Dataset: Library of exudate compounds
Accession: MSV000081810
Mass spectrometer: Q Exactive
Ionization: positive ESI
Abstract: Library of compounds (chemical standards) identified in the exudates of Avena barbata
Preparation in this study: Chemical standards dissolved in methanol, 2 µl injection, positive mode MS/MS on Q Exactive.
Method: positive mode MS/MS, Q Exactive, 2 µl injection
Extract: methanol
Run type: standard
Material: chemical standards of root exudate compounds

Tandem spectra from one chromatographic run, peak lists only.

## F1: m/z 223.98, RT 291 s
149.024 <10000> 177.056 <4834> 150.027 <881> 188.795 <687> 101.903 <660> 196.968 <643> 107.111 <620> 117.092 <599> 127.077 <532> 58.964 <521>

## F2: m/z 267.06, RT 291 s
267.060 <10000> 250.989 <7686> 98.985 <1555> 135.017 <1186> 241.988 <1079> 223.977 <745> 136.062 <245> 155.032 <233> 155.048 <227> 221.159 <171>

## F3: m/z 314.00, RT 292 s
91.055 <10000> 272.971 <9395> 149.024 <5762> 92.058 <1121> 150.027 <720> 205.086 <431>

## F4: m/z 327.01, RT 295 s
98.985 <10000> 174.993 <5381> 251.001 <2014>

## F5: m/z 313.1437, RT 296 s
91.055 <10000> 149.024 <5146> 272.971 <5112> 205.086 <432> 92.059 <351> 120.082 <222> 150.028 <222>

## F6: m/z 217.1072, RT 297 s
217.107 <10000> 173.081 <4797> 155.071 <3291> 111.045 <1830> 129.055 <798> 199.098 <787> 89.061 <671> 101.061 <278> 130.033 <277> 74.097 <244> 182.920 <169> 72.912 <154>

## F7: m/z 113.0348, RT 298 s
113.035 <10000> 70.030 <2739> 96.009 <1576> 95.025 <205>

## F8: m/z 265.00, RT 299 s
241.988 <10000> 223.977 <4390> 256.004 <3464> 196.967 <224>

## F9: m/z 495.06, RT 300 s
250.989 <10000> 113.035 <9409> 245.078 <2098> 223.978 <784> 241.988 <728> 133.050 <362>

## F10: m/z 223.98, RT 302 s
149.024 <10000> 177.055 <6011> 223.977 <1028> 150.028 <864> 195.086 <652> 91.109 <645> 126.904 <638>

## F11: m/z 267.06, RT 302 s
267.060 <10000> 250.988 <8589> 98.985 <1372> 135.017 <1219> 241.987 <1147> 223.977 <821> 155.031 <248> 155.047 <194>

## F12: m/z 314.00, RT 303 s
91.055 <10000> 272.970 <8975> 149.024 <5039> 92.058 <1417> 150.027 <667> 205.087 <434>

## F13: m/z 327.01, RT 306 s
98.985 <10000> 174.993 <5898> 251.001 <2413> 327.008 <343>

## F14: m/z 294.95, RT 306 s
294.952 <10000> 184.020 <2081> 157.050 <1886> 250.989 <1160> 203.092 <756> 154.045 <734> 240.083 <677> 269.035 <659> 59.050 <505> 65.882 <311> 258.732 <299> 125.911 <280> 77.961 <273> 55.024 <260> 58.986 <237>

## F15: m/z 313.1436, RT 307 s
91.055 <10000> 149.024 <5420> 272.971 <3230> 92.059 <548> 205.087 <341> 150.027 <322>

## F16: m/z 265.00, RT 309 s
241.988 <10000> 223.978 <4406> 256.004 <3100>

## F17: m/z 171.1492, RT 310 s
171.150 <10000> 89.072 <4539> 72.045 <1792> 83.087 <447> 55.055 <170> 126.092 <92>

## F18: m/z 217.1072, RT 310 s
217.107 <10000> 173.082 <5176> 155.071 <3206> 111.045 <1846> 129.055 <867> 89.061 <698> 199.098 <675> 130.033 <362> 201.111 <266> 101.061 <232> 174.085 <216> 147.066 <209> 139.016 <167> 97.066 <158> 146.111 <130> 134.885 <130>

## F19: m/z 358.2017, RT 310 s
191.107 <10000> 358.202 <4231> 161.097 <1482> 192.111 <568> 135.081 <406>

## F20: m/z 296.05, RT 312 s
184.020 <10000> 240.082 <7285> 250.989 <2690> 269.035 <2473> 88.077 <929> 59.050 <781> 168.042 <641> 185.022 <607> 145.962 <552> 149.066 <526> 135.939 <515> 64.954 <501> 155.186 <486> 125.871 <478> 58.970 <441>

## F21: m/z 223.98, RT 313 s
149.024 <10000> 177.056 <5063> 167.995 <895> 59.050 <710> 72.959 <663> 156.870 <636>

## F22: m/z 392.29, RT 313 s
149.024 <10000> 167.035 <2988> 71.087 <2271> 150.027 <1771> 57.071 <1022> 168.038 <534> 279.160 <428> 113.133 <384> 141.114 <351> 142.117 <276> 72.090 <250>

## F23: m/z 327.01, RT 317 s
98.985 <10000> 174.993 <5137> 251.001 <1954>

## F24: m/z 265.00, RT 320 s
241.988 <10000> 223.978 <3948> 256.004 <3235> 237.994 <236>

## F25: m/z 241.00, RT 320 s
213.993 <10000> 223.978 <6557> 232.003 <6058> 209.061 <1221> 110.134 <855> 103.032 <773> 73.092 <715> 59.047 <691>

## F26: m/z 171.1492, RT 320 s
171.150 <10000> 89.072 <4480> 72.045 <2047> 83.087 <406> 126.092 <103> 90.075 <96> 101.061 <91>

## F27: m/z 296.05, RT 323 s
184.020 <10000> 240.083 <6870> 250.989 <3774> 88.077 <2917> 269.035 <1012> 103.077 <615> 279.180 <576> 210.216 <536> 158.951 <445> 57.071 <404>

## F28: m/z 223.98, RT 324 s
149.024 <10000> 177.055 <3015> 150.027 <902> 73.066 <664> 105.034 <591> 127.007 <557> 70.942 <523>

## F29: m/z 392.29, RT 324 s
149.024 <10000> 167.034 <2986> 71.087 <2332> 150.027 <1737> 57.071 <1127> 168.038 <641> 142.118 <358> 141.114 <329> 279.162 <324> 113.133 <320> 72.090 <289>

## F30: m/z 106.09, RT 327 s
106.087 <10000> 58.066 <8179> 89.084 <1160> 88.077 <879>
